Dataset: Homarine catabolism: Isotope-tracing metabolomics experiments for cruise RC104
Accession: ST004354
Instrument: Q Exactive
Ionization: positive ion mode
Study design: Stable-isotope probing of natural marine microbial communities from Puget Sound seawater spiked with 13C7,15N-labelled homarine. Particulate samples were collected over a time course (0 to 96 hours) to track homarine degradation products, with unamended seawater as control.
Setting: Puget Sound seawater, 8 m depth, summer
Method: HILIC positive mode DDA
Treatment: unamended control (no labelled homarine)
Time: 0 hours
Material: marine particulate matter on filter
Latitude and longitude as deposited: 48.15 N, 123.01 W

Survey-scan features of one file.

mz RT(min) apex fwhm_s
324.2377 1.45 1.5e4 30
356.2427 1.45 9.5e3 25
378.2633 1.48 1.0e4 29
398.1813 1.48 8.9e3 11
608.2904 1.48 6.7e3 11
392.1909 1.50 3.3e4 33
421.2572 1.50 1.7e4 10
296.2428 1.50 1.5e4 16
317.2106 1.50 1.3e4 27
289.1795 1.50 1.2e4 21
315.1951 1.50 1.2e4 31
291.1950 1.50 9.9e3 18
348.1683 1.50 9.6e3 12
474.2677 1.50 8.1e3 26
293.2107 1.50 7.0e3 21
654.3326 1.50 6.5e3 18
380.2790 1.53 3.3e4 23
352.2477 1.53 3.2e4 23
515.2889 1.53 1.7e4 29
354.2633 1.53 1.6e4 19
364.1960 1.53 1.3e4 50
275.2003 1.53 1.0e4 21
255.1587 1.53 7.7e3 22
362.2320 1.53 7.0e3 22
237.1846 1.53 6.9e3 25
364.1596 1.53 6.8e3 9
380.2426 1.53 6.8e3 19
326.2532 1.55 3.4e4 29
324.2165 1.55 2.6e4 33
300.2165 1.55 1.7e4 21
299.2001 1.55 1.6e4 25
247.1690 1.55 8.9e3 18
566.2802 1.55 7.9e3 26
268.2115 1.55 7.3e3 17
357.2032 1.55 7.2e3 9
166.0862 1.55 6.3e3 46
468.2436 1.58 3.4e4 30
524.2697 1.58 2.1e4 26
366.1755 1.58 2.0e4 14
326.2321 1.58 1.7e4 23
302.2322 1.58 1.5e4 15
478.2279 1.58 1.3e4 23
366.2269 1.58 1.2e4 39
105.0701 1.58 1.1e4 66
344.2426 1.58 1.1e4 37
328.2114 1.58 9.9e3 28
354.2269 1.58 9.7e3 27
594.3113 1.58 9.6e3 23
352.1597 1.58 9.5e3 15
247.1650 1.58 8.5e3 9
331.1899 1.58 8.1e3 36
304.2478 1.58 7.9e3 50
452.2485 1.58 7.8e3 28
230.1748 1.58 7.7e3 21
398.2743 1.58 7.6e3 6
263.1638 1.58 7.5e3 16
249.1845 1.58 7.1e3 15
376.2113 1.58 6.2e3 15
552.3011 1.60 2.0e4 27
119.0856 1.60 1.9e4 48
330.2634 1.60 1.4e4 30
538.2855 1.60 1.3e4 24
496.2747 1.60 1.0e4 24
380.1910 1.60 9.8e3 41
580.2957 1.60 9.8e3 24
496.2388 1.60 9.5e3 27
392.2425 1.60 9.4e3 27
340.2114 1.60 9.3e3 30
324.2013 1.60 8.6e3 44
408.2381 1.60 8.5e3 26
249.1694 1.60 8.3e3 24
307.0962 1.60 7.6e3 9
271.1688 1.60 7.6e3 11
249.1482 1.60 7.5e3 24
392.2274 1.60 7.1e3 14
315.1584 1.60 7.1e3 16
332.2790 1.60 6.7e3 15
406.2219 1.60 6.6e3 23
520.2383 1.60 6.3e3 12
384.2375 1.63 2.3e4 24
221.1696 1.63 2.2e4 35
223.0963 1.63 2.1e4 32
412.2688 1.63 1.8e4 26
394.2583 1.63 1.4e4 36
310.1856 1.63 1.3e4 26
113.0599 1.63 1.2e4 58
508.2751 1.63 1.2e4 22
354.2118 1.63 1.2e4 28
382.2067 1.63 1.1e4 39
506.2593 1.63 1.0e4 20
298.2009 1.63 1.0e4 21
135.0804 1.63 8.4e3 51
510.2543 1.63 8.1e3 30
349.2004 1.63 8.1e3 20
398.2169 1.63 7.8e3 15
311.1848 1.63 7.6e3 16
432.2799 1.63 7.4e3 11
398.2380 1.63 7.4e3 18
267.1587 1.63 7.3e3 7
429.2244 1.63 7.2e3 11
350.2320 1.63 6.4e3 15
327.1411 1.63 6.3e3 16
436.2173 1.65 1.7e4 30
303.1434 1.65 1.5e4 37
211.0964 1.65 1.3e4 34
494.2591 1.65 1.3e4 21
468.2107 1.65 1.1e4 9
364.2116 1.65 1.1e4 27
336.1801 1.65 1.0e4 26
338.2166 1.65 9.4e3 18
169.0858 1.65 9.2e3 15
288.2165 1.65 9.0e3 12
356.2062 1.65 7.5e3 28
281.1380 1.65 7.5e3 36
612.3218 1.65 7.4e3 23
251.1850 1.68 3.3e4 27
294.1908 1.68 3.0e4 22
84.0579 1.68 2.9e4 20
291.1223 1.68 2.6e4 16
460.2756 1.68 2.2e4 23
311.2213 1.68 1.7e4 15
254.1595 1.68 1.4e4 23
291.1434 1.68 1.3e4 18
410.2532 1.68 1.2e4 36
208.1906 1.68 8.7e3 33
214.1799 1.68 8.1e3 22
382.2583 1.68 7.8e3 22
426.2479 1.68 7.3e3 23
203.1065 1.68 7.2e3 23
438.2329 1.68 7.1e3 20
191.1065 1.68 6.9e3 12
340.1960 1.70 1.8e4 28
408.2223 1.70 1.6e4 31
396.2223 1.70 1.6e4 27
370.2584 1.70 1.5e4 29
343.1358 1.70 1.4e4 10
416.2485 1.70 1.4e4 21
290.1594 1.70 1.3e4 52
390.1754 1.70 1.3e4 15
298.1856 1.70 1.1e4 24
552.2648 1.70 1.1e4 20
342.2270 1.70 9.8e3 37
418.2065 1.70 9.5e3 12
314.2167 1.70 8.5e3 17
376.2477 1.70 8.1e3 24
274.2009 1.70 7.8e3 15
133.1011 1.70 7.3e3 33
326.1958 1.70 7.2e3 10
212.0738 1.70 7.0e3 9
87.0445 1.70 6.9e3 17
229.1069 1.73 2.7e4 27
422.2379 1.73 2.6e4 19
371.1824 1.73 1.6e4 24
346.2219 1.73 1.2e4 33
149.1171 1.73 1.2e4 29
336.2013 1.73 1.2e4 12
480.2436 1.73 1.1e4 30
424.1842 1.73 1.1e4 14
290.1957 1.73 1.0e4 33
73.0654 1.73 1.0e4 10
382.2219 1.73 1.0e4 43
436.2536 1.73 1.0e4 23
169.1221 1.73 1.0e4 34
139.1116 1.73 9.7e3 34
359.1694 1.73 8.7e3 11
466.2279 1.73 8.7e3 12
101.0600 1.73 8.3e3 31
211.1327 1.73 7.7e3 25
229.1432 1.73 7.3e3 28
239.1275 1.73 7.2e3 19
329.1996 1.73 6.5e3 11
394.2067 1.75 2.3e4 21
524.2335 1.75 1.8e4 18
482.2592 1.75 1.4e4 25
234.1334 1.75 1.1e4 35
330.2270 1.75 1.0e4 18
350.1957 1.75 9.1e3 26
318.1907 1.75 8.2e3 28
372.2223 1.78 2.7e4 18
123.0804 1.78 1.5e4 20
454.2279 1.78 1.4e4 18
398.2895 1.78 1.2e4 31
378.2118 1.78 1.0e4 28
197.1171 1.78 9.8e3 25
115.0755 1.78 9.1e3 35
420.2221 1.78 7.8e3 18
311.1696 1.78 6.5e3 7
324.1649 1.78 6.4e3 9
246.2425 1.80 3.3e4 35
196.1695 1.80 3.1e4 31
193.1433 1.80 3.0e4 16
279.1700 1.80 1.9e4 24
388.2536 1.80 1.7e4 24
450.2328 1.80 1.2e4 34
177.1273 1.80 1.0e4 33
181.1221 1.80 8.5e3 25
200.1644 1.80 8.2e3 35
400.2324 1.80 7.6e3 21
102.1280 1.80 6.5e3 16
532.2960 1.83 2.0e4 15
227.1276 1.83 1.0e4 25
270.1908 1.83 1.0e4 22
352.2113 1.83 9.4e3 30
442.3271 1.83 8.5e3 13
438.2482 1.83 7.7e3 12
314.1957 1.83 7.4e3 17
210.1698 1.85 2.4e4 16
83.0659 1.85 1.1e4 15
327.2010 1.85 8.1e3 10
512.2340 1.85 7.6e3 16
466.2797 1.85 7.3e3 18
312.2012 1.88 1.8e4 13
171.1378 1.88 1.6e4 28
440.2121 1.88 1.4e4 16
280.1388 1.88 1.1e4 13
280.1752 1.88 9.7e3 12
260.1853 1.88 9.7e3 26
316.2115 1.90 2.2e4 39
376.1960 1.90 1.5e4 28
329.2623 1.90 1.2e4 24
441.3431 1.90 1.2e4 21
236.0732 1.90 9.6e3 18
123.1169 1.90 8.8e3 64
87.0558 1.90 8.1e3 26
342.2118 1.90 8.0e3 12
149.0596 1.90 7.1e3 27
84.0579 1.93 2.4e4 13
283.1747 1.93 2.4e4 20
144.1382 1.93 1.8e4 38
348.1646 1.93 1.8e4 19
209.1381 1.93 1.7e4 17
348.2012 1.93 1.5e4 41
271.1174 1.93 1.5e4 17
186.1851 1.93 1.3e4 22
128.1070 1.93 1.2e4 55
262.1646 1.93 1.1e4 57
278.1594 1.93 9.6e3 32
194.1539 1.93 9.6e3 32
392.2871 1.93 8.9e3 23
211.1440 1.93 8.7e3 10
125.0597 1.93 8.2e3 22
209.1535 1.93 7.7e3 24
260.2331 1.93 7.3e3 10
334.1855 1.95 2.3e4 19
274.1645 1.95 2.1e4 16
442.2278 1.95 1.9e4 26
183.1015 1.95 1.5e4 46
216.0962 1.95 1.5e4 19
143.1065 1.95 1.5e4 23
223.1174 1.95 1.4e4 19
217.0886 1.95 1.3e4 48
304.1750 1.95 1.3e4 58
125.0961 1.95 9.6e3 37
212.0738 1.95 9.1e3 23
143.0701 1.95 9.0e3 10
246.1334 1.95 9.0e3 6
109.1014 1.98 2.1e4 43
262.2374 1.98 8.4e3 24
85.0653 1.98 8.1e3 9
147.0803 1.98 7.8e3 22
139.0501 1.98 7.2e3 9
165.0909 1.98 6.8e3 18
396.8010 2.00 1.9e4 40
263.1421 2.00 1.6e4 19
107.0858 2.00 1.4e4 57
296.1699 2.00 1.2e4 31
284.2061 2.00 1.1e4 22
93.0703 2.00 1.1e4 29
121.1013 2.00 1.1e4 49
136.0215 2.00 9.8e3 59
73.0654 2.00 8.3e3 9
185.1171 2.02 2.8e4 20
184.1695 2.02 2.3e4 31
172.1330 2.02 2.1e4 41
187.1262 2.02 1.1e4 33
73.0847 2.02 8.2e3 21
283.7170 2.05 2.5e4 29
95.0495 2.05 2.3e4 36
248.1853 2.05 2.1e4 23
265.1544 2.05 1.6e4 20
215.0886 2.05 1.5e4 9
111.0807 2.05 1.1e4 48
109.0650 2.05 1.0e4 36
126.0775 2.05 7.7e3 13
288.1802 2.05 7.4e3 32
152.1280 2.08 2.8e4 19
212.1642 2.08 2.7e4 14
191.0912 2.08 1.5e4 20
153.1021 2.08 9.6e3 25
493.3267 2.08 7.8e3 20
230.1748 2.10 3.0e4 13
469.3380 2.10 2.8e4 31
91.0547 2.10 2.3e4 70
306.1906 2.10 1.5e4 41
315.2274 2.10 1.1e4 22
154.1225 2.10 9.4e3 32
153.0909 2.10 8.4e3 43
708.5103 2.10 8.1e3 19
65.0267 2.10 7.7e3 12
229.1989 2.10 7.1e3 8
394.1703 2.12 2.7e4 19
422.2016 2.12 2.0e4 19
226.1282 2.12 1.2e4 17
318.1117 2.12 1.2e4 28
275.2326 2.12 1.1e4 11
243.1225 2.12 7.5e3 19
340.7607 2.14 1.8e4 19
302.2067 2.14 1.7e4 21
272.1853 2.14 1.6e4 46
186.1487 2.14 1.4e4 46
584.4568 2.14 1.3e4 27
157.1334 2.14 1.1e4 16
218.1384 2.14 9.8e3 20
113.0711 2.14 9.4e3 19
216.0943 2.14 8.6e3 38
323.1696 2.14 8.6e3 11
679.5113 2.17 3.3e4 32
386.2014 2.17 2.0e4 11
329.1201 2.17 1.9e4 13
142.1225 2.17 1.4e4 84
498.4011 2.17 1.4e4 21
191.1389 2.17 1.1e4 10
94.5471 2.17 1.1e4 52
220.1541 2.17 1.1e4 17
181.1222 2.17 9.2e3 7
174.1487 2.17 9.2e3 27
190.0497 2.17 8.8e3 19
355.3677 2.17 8.4e3 23
265.1280 2.17 8.1e3 10
147.1126 2.17 7.7e3 11
145.0970 2.17 7.2e3 10
136.0617 2.17 7.2e3 34
107.0705 2.19 2.8e4 51
282.1543 2.19 2.8e4 20
61.0403 2.19 2.0e4 26
212.1280 2.19 1.0e4 27
134.0892 2.22 1.3e4 17
262.1434 2.22 1.0e4 10
116.0707 2.22 8.6e3 14
166.0498 2.22 7.6e3 32
696.5373 2.22 7.4e3 16
68.0501 2.22 6.8e3 10
200.1280 2.22 6.6e3 7
283.1383 2.24 3.0e4 13
385.3167 2.24 2.2e4 16
399.2962 2.24 1.7e4 16
288.1437 2.24 1.7e4 22
229.1908 2.24 1.5e4 29
213.1463 2.24 1.4e4 16
145.1334 2.24 9.5e3 19
373.2438 2.24 8.8e3 14
202.1436 2.26 2.9e4 10
351.2161 2.26 2.0e4 18
310.1856 2.26 1.3e4 21
131.0896 2.26 1.1e4 24
332.2175 2.26 7.9e3 13
117.0660 2.26 7.8e3 19
202.2163 2.26 7.6e3 24
286.2121 2.29 3.3e4 14
470.3222 2.29 1.9e4 24
357.2855 2.29 1.9e4 17
159.1491 2.29 1.8e4 20
187.1439 2.29 1.4e4 37
611.4845 2.29 1.4e4 19
249.1265 2.29 1.2e4 10
126.0914 2.29 1.1e4 40
342.2116 2.29 6.5e3 8
198.1486 2.31 3.5e4 7
310.1491 2.31 2.9e4 11
126.0550 2.31 2.7e4 21
241.1042 2.31 2.5e4 6
437.3117 2.31 2.4e4 16
457.3379 2.31 2.2e4 10
217.1544 2.31 2.1e4 13
199.0399 2.31 1.9e4 9
236.1489 2.31 1.8e4 10
155.1177 2.31 1.6e4 24
209.1647 2.31 1.6e4 13
261.2170 2.31 1.5e4 7
231.0861 2.31 1.3e4 14
269.0991 2.31 1.2e4 6
329.1492 2.31 1.2e4 6
247.1649 2.31 1.2e4 19
153.0545 2.31 1.2e4 13
140.1068 2.31 1.2e4 43
115.0885 2.31 1.1e4 23
371.3263 2.31 1.0e4 24
170.1538 2.31 9.6e3 26
258.2789 2.31 8.6e3 36
111.0393 2.31 8.6e3 38
275.1121 2.34 3.1e4 8
264.1438 2.34 2.8e4 10
211.0963 2.34 2.2e4 8
144.1018 2.34 1.1e4 55
320.1631 2.34 9.4e3 7
295.1649 2.36 3.2e4 7
272.1964 2.36 3.1e4 7
129.1022 2.36 2.8e4 24
272.2329 2.36 2.1e4 11
398.2016 2.36 2.1e4 8
